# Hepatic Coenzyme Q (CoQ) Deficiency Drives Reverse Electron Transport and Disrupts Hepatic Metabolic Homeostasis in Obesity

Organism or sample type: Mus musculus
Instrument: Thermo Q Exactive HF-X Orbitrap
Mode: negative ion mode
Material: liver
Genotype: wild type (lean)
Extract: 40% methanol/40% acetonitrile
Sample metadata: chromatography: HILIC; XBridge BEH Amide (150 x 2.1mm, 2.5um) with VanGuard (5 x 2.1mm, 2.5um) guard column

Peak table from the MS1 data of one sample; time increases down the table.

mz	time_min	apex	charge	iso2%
722.514	1.24	4.3e4	-	-
330.175	1.24	4.1e4	-	-
773.537	1.24	4.1e4	1	-
196.025	1.24	3.2e4	-	-
156.067	1.24	2.7e4	-	-
379.213	1.24	2.5e4	-	-
802.562	1.24	2.5e4	-	-
332.990	1.24	2.3e4	-	-
393.192	1.24	2.1e4	-	-
223.134	1.24	1.5e4	-	-
868.611	1.26	1.6e5	-	-
740.527	1.26	1.5e5	1	-
141.067	1.26	9.3e4	-	-
794.500	1.26	8.7e4	-	-
810.495	1.26	7.6e4	-	-
547.328	1.26	5.0e4	-	-
798.531	1.26	4.2e4	-	-
124.041	1.26	3.8e4	-	-
343.228	1.26	3.7e4	-	-
483.312	1.26	2.8e4	-	-
770.501	1.26	2.2e4	-	-
830.521	1.26	2.0e4	-	-
165.067	1.26	2.0e4	-	-
223.171	1.28	1.3e5	-	-
145.077	1.28	6.4e4	-	-
271.228	1.28	6.2e4	-	-
826.490	1.28	4.9e4	-	-
179.065	1.28	3.8e4	-	-
213.186	1.28	3.2e4	-	-
842.487	1.28	2.9e4	-	-
299.259	1.28	2.9e4	-	-
858.481	1.28	2.1e4	-	-
199.171	1.31	1.5e5	-	-
269.212	1.31	1.2e5	-	-
311.223	1.31	7.0e4	-	-
499.307	1.31	6.6e4	-	-
229.181	1.31	6.4e4	-	-
315.197	1.31	5.6e4	-	-
293.212	1.31	4.6e4	-	-
317.212	1.31	3.9e4	-	-
185.155	1.31	2.9e4	-	-
221.155	1.31	2.6e4	-	-
249.150	1.31	2.5e4	-	-
265.145	1.31	1.5e4	-	-
226.145	1.33	1.7e5	1	-
371.208	1.33	1.5e5	1	-
318.039	1.33	6.5e4	-	-
137.927	1.33	6.3e4	-	-
501.322	1.33	5.6e4	1	-
182.875	1.33	4.3e4	-	-
173.118	1.33	3.8e4	-	-
209.118	1.33	3.3e4	-	-
211.134	1.33	2.8e4	-	-
96.977	1.33	2.6e4	-	-
183.103	1.33	2.5e4	-	-
371.244	1.33	2.4e4	-	-
267.813	1.33	2.2e4	-	-
202.026	1.35	8.6e4	1	-
206.013	1.35	7.8e4	-	-
332.982	1.35	6.9e4	-	-
216.944	1.35	4.3e4	-	-
126.905	1.35	2.9e4	-	-
112.986	1.35	2.8e4	-	-
224.993	1.35	2.7e4	-	-
236.992	1.35	2.0e4	-	-
378.985	1.35	1.9e4	-	-
242.176	1.35	1.9e4	-	-
269.812	1.35	1.6e4	-	-
234.976	1.37	1.5e5	-	-
456.995	1.37	8.3e4	-	-
179.038	1.37	6.9e4	-	-
132.982	1.37	6.8e4	-	-
236.971	1.37	5.4e4	-	-
359.015	1.37	4.6e4	-	-
158.939	1.37	4.4e4	-	-
196.994	1.37	4.4e4	-	-
83.025	1.37	4.1e4	-	-
202.988	1.37	3.7e4	-	-
414.985	1.37	3.6e4	-	-
156.874	1.37	3.0e4	-	-
117.929	1.37	2.8e4	-	-
182.893	1.37	2.6e4	-	-
532.981	1.37	2.5e4	-	-
174.955	1.37	2.5e4	-	-
84.009	1.37	2.4e4	-	-
163.882	1.37	2.4e4	-	-
140.925	1.37	2.3e4	-	-
247.810	1.37	2.3e4	-	-
157.051	1.37	2.2e4	-	-
96.970	1.37	1.8e4	-	-
141.078	1.37	1.8e4	-	-
121.913	1.37	1.7e4	-	-
219.999	1.37	1.7e4	-	-
120.017	1.37	1.6e4	-	-
103.040	1.43	5.9e4	-	-
115.921	1.43	5.6e4	-	-
248.803	1.43	4.0e4	-	-
140.986	1.43	3.5e4	-	-
134.836	1.43	2.5e4	-	-
538.998	1.43	1.7e4	-	-
